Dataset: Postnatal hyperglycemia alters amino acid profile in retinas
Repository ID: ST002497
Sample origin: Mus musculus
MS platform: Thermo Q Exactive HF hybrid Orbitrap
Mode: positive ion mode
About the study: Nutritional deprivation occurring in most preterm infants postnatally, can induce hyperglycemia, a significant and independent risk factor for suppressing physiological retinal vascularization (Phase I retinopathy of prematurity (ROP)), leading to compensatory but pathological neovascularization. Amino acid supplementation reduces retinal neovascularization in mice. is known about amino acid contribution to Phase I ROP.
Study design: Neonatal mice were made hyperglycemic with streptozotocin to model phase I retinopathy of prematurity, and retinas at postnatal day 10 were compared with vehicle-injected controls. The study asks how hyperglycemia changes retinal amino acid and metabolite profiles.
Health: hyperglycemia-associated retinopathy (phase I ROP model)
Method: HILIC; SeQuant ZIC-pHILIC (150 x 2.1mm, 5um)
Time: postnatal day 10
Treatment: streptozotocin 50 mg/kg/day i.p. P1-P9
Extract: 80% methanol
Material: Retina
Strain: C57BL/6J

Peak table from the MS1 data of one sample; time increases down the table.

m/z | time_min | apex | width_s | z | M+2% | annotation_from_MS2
171.149 | 0.16 | 1.2e6 | 21 | 1 | - |
199.180 | 0.16 | 5.4e5 | 15 | 1 | - |
144.982 | 0.25 | 2.0e6 | 155 | - | - |
146.980 | 0.25 | 9.0e5 | 142 | - | - |
128.954 | 0.48 | 1.2e6 | 127 | - | - |
234.077 | 2.24 | 9.6e5 | 105 | 1 | 3 |
836.544 | 2.35 | 1.0e6 | 13 | 1 | 13 |
904.591 | 2.35 | 9.1e5 | 10 | 1 | 20 |
792.554 | 2.41 | 1.5e6 | 19 | 1 | 13 | C45H79NO8P+
538.520 | 2.41 | 7.6e5 | 12 | 1 | 5 |
566.551 | 2.41 | 6.5e5 | 12 | 1 | 7 |
768.554 | 2.41 | 5.9e5 | 22 | 1 | 11 |
760.585 | 2.47 | 2.2e7 | 21 | 1 | 9 | PC 34:1, C42H82NO8P [M+H]+
734.569 | 2.47 | 1.8e7 | 22 | 1 | 10 |
806.569 | 2.47 | 9.8e6 | 19 | 1 | 18 | PC 38:6, C46H80NO8P [M+H]+
834.601 | 2.47 | 7.1e6 | 19 | 1 | 14 | PC 40:6, C48H84NO8P [M+H]+
782.570 | 2.47 | 4.8e6 | 21 | 1 | 22 |
810.601 | 2.47 | 4.4e6 | 19 | 1 | 11 | PC 38:4, C46H84NO8P [M+H]+
788.617 | 2.47 | 3.4e6 | 19 | 1 | 14 | PC 36:1, C44H86NO8P [M+H]+
786.601 | 2.47 | 2.6e6 | 19 | 1 | - |
878.570 | 2.47 | 1.7e6 | 19 | 1 | 20 | PC 44:12, C52H80NO8P [M+H]+
832.585 | 2.47 | 1.1e6 | 21 | 1 | - |
764.523 | 2.47 | 1.0e6 | 21 | 1 | 13 |
447.347 | 2.47 | 8.4e5 | 14 | 1 | - |
419.315 | 2.47 | 7.2e5 | 15 | 1 | - |
748.528 | 2.47 | 6.1e5 | 22 | 1 | - |
371.315 | 2.50 | 2.3e7 | 15 | 1 | 2 |
388.342 | 2.50 | 2.3e7 | 15 | 1 | 3 |
706.538 | 2.50 | 7.1e6 | 23 | 1 | 9 | PC 30:0, C38H76NO8P [M+H]+
758.570 | 2.50 | 4.3e6 | 21 | 1 | - |
756.554 | 2.50 | 6.2e5 | 23 | 1 | - |
780.555 | 2.50 | 5.3e5 | 21 | 1 | - |
732.554 | 2.53 | 1.0e7 | 23 | 1 | - |
704.523 | 2.53 | 1.1e6 | 23 | 1 | - |
730.539 | 2.53 | 1.0e6 | 21 | 1 | - |
678.507 | 2.53 | 7.4e5 | 22 | 1 | 11 |
366.373 | 2.53 | 7.0e5 | 18 | 1 | - |
300.198 | 2.56 | 1.1e6 | 16 | 2 | - |
338.341 | 2.59 | 2.7e6 | 19 | 1 | 3 |
310.310 | 2.59 | 7.4e5 | 20 | 1 | - |
352.321 | 2.59 | 5.7e5 | 17 | 1 | - |
284.295 | 2.62 | 7.4e5 | 15 | 1 | - |
307.190 | 2.62 | 7.2e5 | 14 | 1 | - |
326.305 | 2.62 | 6.6e5 | 18 | 1 | - |
328.321 | 2.65 | 1.3e7 | 20 | 1 | 2 |
393.286 | 2.65 | 3.7e6 | 17 | 1 | 2 |
174.128 | 2.65 | 2.0e6 | 20 | 1 | - | 2,2,4-Trimethyl-1,2-dihydroquinoline, C12H15N [M+H]+
376.259 | 2.65 | 7.5e5 | 17 | 1 | - |
293.191 | 2.65 | 5.8e5 | 18 | 2 | - |
300.289 | 2.67 | 4.7e6 | 17 | 1 | 1 |
259.190 | 2.67 | 8.7e5 | 18 | 1 | - |
307.217 | 2.67 | 6.7e5 | 15 | - | - |
709.446 | 2.67 | 5.2e5 | 23 | 2 | - |
404.206 | 2.73 | 4.6e7 | 16 | 1 | 3 | C22H30NO6+
387.180 | 2.73 | 2.8e7 | 16 | 1 | 2 |
223.096 | 2.73 | 1.8e7 | 13 | 1 | 1 |
177.054 | 2.73 | 1.7e7 | 13 | 1 | - |
149.023 | 2.73 | 1.4e7 | 13 | 1 | - |
190.050 | 2.73 | 2.6e6 | 11 | 1 | - | C10H8NO3+
267.122 | 2.73 | 2.1e6 | 16 | 1 | - | C14H19O5+
105.070 | 2.73 | 1.6e6 | 14 | 1 | - | C8H9+
442.337 | 2.73 | 9.6e5 | 15 | 1 | - |
121.065 | 2.73 | 8.0e5 | 14 | - | - |
311.185 | 2.73 | 6.9e5 | 13 | 1 | - |
195.065 | 2.73 | 6.6e5 | 13 | - | - |
331.216 | 2.73 | 6.5e5 | 18 | 1 | - |
246.152 | 2.73 | 6.2e5 | 13 | - | - |
243.183 | 2.76 | 3.4e6 | 18 | 2 | - |
384.295 | 2.76 | 1.4e6 | 14 | 1 | - |
430.203 | 2.76 | 6.0e5 | 16 | 1 | - |
316.212 | 2.78 | 4.2e6 | 15 | 1 | - |
215.158 | 2.78 | 1.1e6 | 13 | 1 | - |
206.067 | 2.81 | 9.9e5 | 13 | - | - | C8H16NOS2+
300.159 | 2.84 | 4.2e6 | 16 | 1 | - |
326.253 | 2.84 | 1.0e6 | 14 | 1 | - |
526.293 | 2.84 | 7.1e5 | 19 | 1 | - |
199.180 | 2.86 | 6.6e6 | 13 | 1 | - | C11H23N2O+
331.205 | 2.86 | 1.8e6 | 11 | 1 | 3 |
309.227 | 2.86 | 1.1e6 | 11 | 1 | - | C15H33O6+
203.121 | 2.86 | 7.5e5 | 11 | - | - |
228.196 | 2.86 | 7.3e5 | 17 | - | - |
524.371 | 2.86 | 7.0e5 | 21 | 1 | - |
482.324 | 2.86 | 5.4e5 | 19 | 1 | - |
229.137 | 2.89 | 2.9e7 | 14 | 1 | 4 | C11H21N2OS+
272.131 | 2.89 | 1.2e6 | 11 | 1 | - | C13H22NO3S+
522.355 | 2.89 | 7.7e5 | 18 | 1 | - |
400.342 | 2.89 | 6.1e5 | 19 | 1 | - |
187.126 | 2.92 | 1.6e7 | 12 | 1 | 4 |
225.196 | 2.92 | 1.3e7 | 13 | 1 | 1 |
496.340 | 2.92 | 2.5e6 | 19 | 1 | 4 | LPC 16:0, C24H50NO7P [M+H]+
88.022 | 2.92 | 6.6e5 | 12 | - | - |
251.185 | 2.94 | 2.6e6 | 12 | 1 | - |
88.076 | 2.94 | 1.2e6 | 14 | - | - |
178.035 | 2.94 | 1.0e6 | 9 | - | - |
220.046 | 2.94 | 7.6e5 | 10 | 1 | 8 |
163.133 | 2.94 | 6.7e5 | 12 | - | - |
251.981 | 2.94 | 6.0e5 | 32 | - | - |
359.987 | 2.94 | 5.1e5 | 31 | - | - |
230.084 | 2.97 | 4.3e6 | 10 | 1 | 3 |
372.310 | 2.99 | 8.6e5 | 16 | 1 | - |
213.159 | 3.01 | 5.7e7 | 13 | 1 | - | C11H21N2O2+
171.149 | 3.01 | 4.4e7 | 11 | 1 | - |
217.100 | 3.03 | 7.1e5 | 11 | 1 | - |
175.090 | 3.05 | 1.1e6 | 10 | 1 | 3 | C7H15N2OS+
124.087 | 3.05 | 5.7e5 | 11 | - | - |
244.190 | 3.08 | 1.9e6 | 10 | 1 | - | C13H26NO3+
208.133 | 3.08 | 1.3e6 | 10 | - | - | C12H18NO2+
226.180 | 3.08 | 9.0e5 | 8 | 1 | - |
221.074 | 3.10 | 2.7e6 | 11 | 1 | 3 | 2-(4-Morpholinyl)benzothiazole, C11H12N2OS [M+H]+
344.279 | 3.10 | 6.4e5 | 14 | 1 | - |
195.124 | 3.13 | 2.5e6 | 9 | 1 | 3 | C9H15N4O+
193.143 | 3.13 | 2.1e6 | 9 | 1 | - | C9H21O4+
214.089 | 3.13 | 2.0e6 | 9 | 1 | 3 |
210.170 | 3.13 | 8.1e5 | 10 | 1 | - |
388.254 | 3.13 | 5.5e5 | 10 | 1 | - |
190.090 | 3.15 | 6.9e5 | 10 | 1 | - |
180.102 | 3.17 | 1.5e6 | 9 | 1 | - | C10H14NO2+
128.107 | 3.17 | 1.1e6 | 9 | 1 | - | C7H14NO+
201.123 | 3.17 | 8.4e5 | 9 | 1 | - |
157.133 | 3.20 | 3.6e6 | 10 | 1 | - | C8H17N2O+
344.228 | 3.20 | 9.7e5 | 10 | 1 | - |
156.138 | 3.22 | 4.5e6 | 10 | 1 | 5 |
159.113 | 3.25 | 2.1e6 | 11 | 1 | - | C7H15N2O2+
194.118 | 3.25 | 1.7e6 | 9 | - | - | C11H16NO2+
300.201 | 3.25 | 1.4e6 | 7 | 1 | - | C12H26O7 [M+NH4]+
176.074 | 3.27 | 6.3e6 | 8 | 1 | 3 | C7H14NO2S+
187.144 | 3.27 | 2.2e6 | 11 | 1 | - |
265.164 | 3.27 | 1.3e6 | 6 | 1 | 7 | C12H25O6+
161.074 | 3.27 | 1.2e6 | 9 | 1 | - |
218.084 | 3.27 | 9.6e5 | 6 | 1 | - |
275.142 | 3.27 | 6.5e5 | 5 | 1 | - |
278.105 | 3.27 | 5.4e5 | 6 | - | - |
192.159 | 3.30 | 4.4e6 | 9 | 1 | - | Triisopropanolamine, C9H21NO3 [M+H]+
302.196 | 3.30 | 4.1e6 | 6 | 1 | - |
251.139 | 3.30 | 2.2e6 | 6 | 1 | - | C13H19N2O3+
239.149 | 3.30 | 1.6e6 | 6 | 1 | 3 |
256.175 | 3.30 | 1.5e6 | 6 | 1 | 4 | C10H22O6 [M+NH4]+
208.097 | 3.30 | 1.1e6 | 6 | 1 | - | N-acetylphenylalanine, C11H13NO3 [M+H]+
239.139 | 3.30 | 7.8e5 | 10 | 1 | 6 |
332.243 | 3.30 | 7.6e5 | 8 | 1 | - |
117.103 | 3.40 | 1.9e6 | 16 | 1 | - |
195.123 | 3.40 | 1.1e6 | 20 | - | - |
88.076 | 3.42 | 7.2e5 | 22 | - | - |
114.092 | 3.47 | 3.5e6 | 16 | 1 | - |
143.118 | 3.47 | 3.5e6 | 16 | 1 | - |
138.091 | 3.47 | 3.2e6 | 19 | 1 | - | C8H12NO+
104.071 | 3.47 | 1.1e6 | 60 | 1 | - |
145.097 | 3.49 | 1.8e6 | 17 | 1 | - |
128.954 | 3.51 | 7.1e5 | 59 | - | - |
162.058 | 3.53 | 3.1e6 | 42 | 1 | - | C6H12NO2S+
181.026 | 3.62 | 1.7e6 | 17 | 1 | - | C5H10O5P+
198.052 | 3.62 | 1.5e6 | 17 | 1 | - |
154.097 | 3.62 | 8.6e5 | 22 | 1 | - |
100.076 | 3.86 | 7.2e5 | 25 | - | - |
174.022 | 4.07 | 5.8e5 | 27 | 1 | - |
144.982 | 4.09 | 4.3e6 | 28 | 1 | 45 |
86.061 | 4.12 | 6.5e5 | 16 | - | - |
298.096 | 4.16 | 8.3e6 | 27 | 1 | 4 |
192.069 | 4.16 | 1.2e6 | 31 | - | - | C7H14NO3S+
88.076 | 4.21 | 1.8e6 | 16 | 1 | - |
131.081 | 4.23 | 8.3e6 | 17 | 1 | - |
159.113 | 4.23 | 1.7e6 | 24 | 1 | - |
89.072 | 4.25 | 3.1e6 | 16 | 1 | - |
123.080 | 4.25 | 1.7e6 | 4 | - | - |
123.081 | 4.27 | 1.0e6 | 7 | - | - |
123.029 | 4.38 | 5.2e5 | 12 | - | - |
123.055 | 4.45 | 4.2e8 | 20 | 1 | - |
124.052 | 4.45 | 2.8e6 | 20 | 1 | - |
164.082 | 4.45 | 2.5e6 | 18 | 1 | - | C8H10N3O+
119.061 | 4.45 | 1.1e6 | 20 | 1 | - |
80.050 | 4.45 | 6.2e5 | 14 | 1 | - |
123.081 | 4.49 | 3.4e6 | 5 | 1 | - |
123.080 | 4.53 | 3.3e6 | 9 | 1 | - |
130.086 | 4.64 | 1.2e6 | 23 | 1 | - | C6H12NO2+
153.066 | 4.66 | 4.5e6 | 26 | - | - |
205.064 | 4.73 | 2.3e6 | 25 | - | - | C7H13N2O3S+
148.042 | 4.75 | 1.6e7 | 26 | 1 | 5 |
250.093 | 4.77 | 1.6e6 | 20 | 1 | 1 | C10H12N5O3+
152.050 | 4.79 | 2.2e6 | 24 | - | - |
246.170 | 4.88 | 8.2e6 | 36 | 1 | - |
176.037 | 4.88 | 5.8e5 | 24 | - | - |
202.180 | 4.99 | 5.3e6 | 30 | 1 | - |
226.053 | 5.11 | 9.2e5 | 25 | 1 | 3 | C10H12NO3S+
146.027 | 5.20 | 9.3e5 | 25 | 1 | 3 |
113.035 | 5.32 | 5.9e5 | 32 | 1 | - |
229.155 | 5.42 | 5.2e5 | 34 | 1 | - |
116.071 | 5.51 | 6.8e5 | 19 | 1 | - |
232.154 | 5.62 | 1.5e7 | 26 | 1 | - |
224.092 | 5.64 | 6.9e5 | 21 | 1 | - |
178.053 | 5.78 | 7.5e5 | 22 | 1 | - |
268.104 | 5.85 | 7.9e5 | 21 | 1 | - |
191.048 | 5.92 | 3.5e6 | 22 | 1 | 3 |
276.180 | 5.95 | 2.0e6 | 24 | 1 | 1 | CAR 6:0;O, C13H25NO5 [M+H]+
134.027 | 5.97 | 2.6e7 | 19 | 1 | 5 |
88.022 | 5.97 | 4.8e6 | 19 | 1 | 4 |
138.034 | 5.97 | 3.2e6 | 19 | 1 | 4 |
171.149 | 5.97 | 1.3e6 | 32 | 1 | - | C9H19N2O+
175.053 | 5.97 | 6.7e5 | 17 | 1 | 5 |
91.026 | 5.97 | 5.6e5 | 19 | - | - |
150.112 | 6.03 | 4.1e6 | 15 | 1 | - |
